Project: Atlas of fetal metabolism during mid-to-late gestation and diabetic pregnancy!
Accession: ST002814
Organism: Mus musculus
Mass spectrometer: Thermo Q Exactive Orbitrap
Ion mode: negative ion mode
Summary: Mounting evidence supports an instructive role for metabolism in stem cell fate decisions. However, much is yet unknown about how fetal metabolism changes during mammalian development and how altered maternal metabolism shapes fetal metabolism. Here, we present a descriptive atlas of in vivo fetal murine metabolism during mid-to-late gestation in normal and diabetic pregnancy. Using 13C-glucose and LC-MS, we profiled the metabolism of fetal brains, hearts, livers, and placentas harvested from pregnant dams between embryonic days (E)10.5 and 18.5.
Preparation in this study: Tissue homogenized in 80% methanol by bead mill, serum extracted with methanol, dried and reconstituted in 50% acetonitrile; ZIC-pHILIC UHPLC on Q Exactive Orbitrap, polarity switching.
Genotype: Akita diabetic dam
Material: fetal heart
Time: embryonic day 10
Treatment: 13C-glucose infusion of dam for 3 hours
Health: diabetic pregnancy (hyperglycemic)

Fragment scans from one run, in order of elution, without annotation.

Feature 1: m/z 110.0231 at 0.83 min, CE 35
87.896  999
73.948  969
52.322  957
95.746  913
82.725  893
66.812  864
52.980  767

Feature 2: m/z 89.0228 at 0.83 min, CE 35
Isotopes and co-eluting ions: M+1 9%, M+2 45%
89.023  999
52.952  48
73.010  45
87.007  42

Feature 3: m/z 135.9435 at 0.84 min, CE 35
109.940  999
135.943  686
80.964  57
78.958  50

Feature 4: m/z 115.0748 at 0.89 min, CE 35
71.012  999
115.075  412
68.994  112
71.049  102
66.975  43

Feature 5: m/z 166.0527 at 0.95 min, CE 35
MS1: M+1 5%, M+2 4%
166.053  999
79.956  360
68.994  35
80.964  32
122.966  14

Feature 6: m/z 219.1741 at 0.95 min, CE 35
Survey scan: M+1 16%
219.174  999
219.255  10
219.082  10
219.138  9
219.114  8

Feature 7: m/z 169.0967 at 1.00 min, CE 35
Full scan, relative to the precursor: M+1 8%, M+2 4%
169.097  999
71.012  56
125.096  38
68.012  21
135.848  19
66.033  17

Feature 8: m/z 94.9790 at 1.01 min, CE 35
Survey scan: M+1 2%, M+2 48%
76.968  999
94.979  770

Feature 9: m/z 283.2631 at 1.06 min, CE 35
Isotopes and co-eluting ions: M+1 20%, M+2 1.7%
283.263  999
166.053  50

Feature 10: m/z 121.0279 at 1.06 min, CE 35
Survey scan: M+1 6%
121.028  999
93.033  133
87.993  42

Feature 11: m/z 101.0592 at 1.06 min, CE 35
56.994  999
101.059  800
60.992  506
61.987  94
99.041  46
73.028  29

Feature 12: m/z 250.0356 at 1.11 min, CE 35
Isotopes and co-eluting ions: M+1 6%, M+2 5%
166.053  999

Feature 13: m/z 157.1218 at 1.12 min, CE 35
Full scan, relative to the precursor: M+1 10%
157.122  999
90.970  185
113.059  136
124.943  28
134.998  28
80.031  22

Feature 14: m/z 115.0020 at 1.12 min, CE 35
71.012  999
71.049  151
115.002  90
68.994  71
72.016  42
71.974  37

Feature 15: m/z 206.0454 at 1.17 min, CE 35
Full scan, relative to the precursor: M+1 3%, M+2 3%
166.053  999
79.956  65

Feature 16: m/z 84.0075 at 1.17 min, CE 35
72.381  999
70.270  968
67.811  908
77.365  833

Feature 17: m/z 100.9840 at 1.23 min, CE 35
56.994  999
60.992  525
99.041  58
61.987  41

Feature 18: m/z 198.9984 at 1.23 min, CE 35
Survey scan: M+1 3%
128.995  999
68.994  251
58.992  205
146.986  142

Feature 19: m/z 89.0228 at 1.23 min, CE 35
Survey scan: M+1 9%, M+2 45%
89.023  999
73.010  129
59.012  52
72.995  49
80.015  49
69.031  43

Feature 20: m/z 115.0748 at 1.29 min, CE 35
71.012  999
115.075  494
71.049  154
68.994  101
59.012  49
97.990  45

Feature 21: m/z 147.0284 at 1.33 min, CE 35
147.028  999
140.822  597
87.973  560
127.163  544

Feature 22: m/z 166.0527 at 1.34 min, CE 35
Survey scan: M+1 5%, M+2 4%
166.053  999
79.956  350
68.994  53
80.964  28
150.008  10

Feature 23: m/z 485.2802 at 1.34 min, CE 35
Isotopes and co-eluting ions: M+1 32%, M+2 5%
485.280  999
53.921  48
53.918  11
469.249  6

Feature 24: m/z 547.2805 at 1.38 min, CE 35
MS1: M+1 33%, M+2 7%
485.280  999
53.921  48

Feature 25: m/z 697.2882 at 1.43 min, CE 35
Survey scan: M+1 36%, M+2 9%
60.992  999
297.125  46
78.957  30
367.167  26

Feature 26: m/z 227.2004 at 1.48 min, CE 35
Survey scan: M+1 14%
227.200  999
227.112  13
227.164  12
227.247  10
227.277  6
227.154  5

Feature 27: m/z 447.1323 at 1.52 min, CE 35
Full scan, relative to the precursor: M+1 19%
447.132  999
78.957  49
148.999  38
179.010  11
417.123  10
158.924  6

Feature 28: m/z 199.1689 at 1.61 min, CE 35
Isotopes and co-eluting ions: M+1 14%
199.169  999
128.995  11

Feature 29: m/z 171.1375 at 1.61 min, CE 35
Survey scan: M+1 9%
171.137  999
171.074  12
171.193  11
171.106  9

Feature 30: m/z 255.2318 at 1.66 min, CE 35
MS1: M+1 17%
255.232  999
255.123  10
255.277  8
255.174  7

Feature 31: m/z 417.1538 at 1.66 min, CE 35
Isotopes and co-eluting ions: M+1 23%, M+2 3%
135.043  999
91.054  66

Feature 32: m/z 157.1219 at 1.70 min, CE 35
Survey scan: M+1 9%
157.122  999
157.067  18
157.170  10
157.144  9
157.147  5

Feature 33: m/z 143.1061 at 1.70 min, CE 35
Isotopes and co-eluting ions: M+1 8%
143.106  999
143.151  17
143.055  11
143.130  9
143.068  6

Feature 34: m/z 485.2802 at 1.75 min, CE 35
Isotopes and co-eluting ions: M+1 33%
485.280  999
53.921  50
53.918  11
469.251  6

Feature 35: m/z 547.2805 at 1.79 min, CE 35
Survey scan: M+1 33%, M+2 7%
485.280  999
53.921  48

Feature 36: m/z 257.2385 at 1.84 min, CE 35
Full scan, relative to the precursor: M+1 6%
257.238  999
213.184  12
99.007  10
211.205  9
75.007  8
87.007  5

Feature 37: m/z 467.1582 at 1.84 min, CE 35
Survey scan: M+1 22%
403.188  999
80.973  498
78.957  346
197.021  70
285.125  51
449.148  48
385.177  35

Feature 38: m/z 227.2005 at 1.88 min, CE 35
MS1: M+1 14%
227.200  999
209.165  22

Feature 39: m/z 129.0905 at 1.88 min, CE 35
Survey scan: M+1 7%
129.090  999
68.994  8
58.992  5

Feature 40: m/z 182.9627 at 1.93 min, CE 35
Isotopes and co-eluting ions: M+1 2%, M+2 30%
112.960  999
112.984  150
68.994  78
139.111  64
182.963  58
95.048  47
99.044  47
119.032  40
139.075  38
139.022  29
89.938  25
57.033  23

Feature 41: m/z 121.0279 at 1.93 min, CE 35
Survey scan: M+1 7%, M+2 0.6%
121.028  999
93.033  39
108.020  21
77.038  18
98.929  15

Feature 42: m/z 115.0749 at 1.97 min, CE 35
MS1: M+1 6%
115.075  999
63.082  9

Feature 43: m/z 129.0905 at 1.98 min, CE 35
85.064  999
59.012  349
75.007  128
87.043  47
86.068  32
99.007  32
85.086  26
101.059  24
69.033  23
103.075  21

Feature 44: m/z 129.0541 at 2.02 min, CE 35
129.054  999
68.994  563
58.992  507
111.044  107
85.028  78

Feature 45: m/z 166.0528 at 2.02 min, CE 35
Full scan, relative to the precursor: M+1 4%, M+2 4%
81.033  999
153.005  731
81.952  517
125.023  370
125.096  312
125.059  106
81.960  104
124.038  80
123.007  54
124.074  49
68.994  46
151.074  44
107.049  44
99.043  41
96.958  39
150.008  39
71.012  37
83.017  34
86.902  33
82.959  32
97.064  31

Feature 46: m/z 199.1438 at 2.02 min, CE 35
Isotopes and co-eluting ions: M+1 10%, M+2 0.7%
181.133  999
182.137  44
199.144  24
128.995  23

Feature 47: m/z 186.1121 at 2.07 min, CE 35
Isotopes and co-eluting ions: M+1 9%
125.096  999
186.112  722
97.064  69
142.122  66
123.080  30
168.102  28
126.099  25
169.085  21

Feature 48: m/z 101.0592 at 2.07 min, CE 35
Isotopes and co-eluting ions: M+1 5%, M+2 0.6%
101.059  999
56.994  77
60.991  49
57.033  14
73.028  9
67.933  6

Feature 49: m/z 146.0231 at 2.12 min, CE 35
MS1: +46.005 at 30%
103.029  999
73.028  868
99.007  692
87.007  625
103.036  320
59.012  289
71.012  289
119.049  245
85.028  237
121.031  209
131.015  199
103.023  147
134.863  144

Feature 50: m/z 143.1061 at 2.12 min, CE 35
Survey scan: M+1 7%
143.106  999
143.070  25
143.153  14

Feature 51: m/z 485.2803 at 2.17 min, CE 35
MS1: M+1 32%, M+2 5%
485.280  999
53.921  46
53.919  14
469.246  6

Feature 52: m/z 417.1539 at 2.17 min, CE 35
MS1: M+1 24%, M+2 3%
135.043  999

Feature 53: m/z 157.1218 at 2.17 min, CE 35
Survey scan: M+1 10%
157.122  999
113.096  51
139.075  29
59.012  27
113.059  27
85.064  15
111.080  11
97.064  11
83.049  10
140.106  10
57.033  9
90.970  8
95.049  8
71.049  7

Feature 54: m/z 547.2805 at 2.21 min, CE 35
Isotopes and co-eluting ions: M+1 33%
485.280  999
53.921  49

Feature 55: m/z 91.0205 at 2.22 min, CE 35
74.989  999
91.021  246
75.961  102
59.966  21

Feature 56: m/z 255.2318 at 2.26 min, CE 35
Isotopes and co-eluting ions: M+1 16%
255.232  999
255.338  12
255.178  8
255.111  8

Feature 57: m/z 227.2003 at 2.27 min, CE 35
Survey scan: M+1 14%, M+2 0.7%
227.201  999
209.165  8

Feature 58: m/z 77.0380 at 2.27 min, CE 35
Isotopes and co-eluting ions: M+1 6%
59.984  999
58.368  887
54.917  831
50.477  731

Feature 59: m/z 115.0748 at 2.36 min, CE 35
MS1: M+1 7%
115.075  999
71.012  110
71.049  17
92.046  9
53.937  7
51.934  7

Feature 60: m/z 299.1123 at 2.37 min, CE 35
135.044  999
255.232  20

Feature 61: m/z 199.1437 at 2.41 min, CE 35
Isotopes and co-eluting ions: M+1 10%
181.133  999
128.995  60
182.137  36
155.106  31
199.144  27

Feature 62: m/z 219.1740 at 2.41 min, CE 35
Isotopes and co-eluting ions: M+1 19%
219.174  999
87.007  22
176.033  13
71.012  9
119.070  6
80.963  6

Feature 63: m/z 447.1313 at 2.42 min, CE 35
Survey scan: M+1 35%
447.132  999
121.028  403
165.018  384
78.957  42
148.999  36
135.043  25
417.123  13
179.010  10
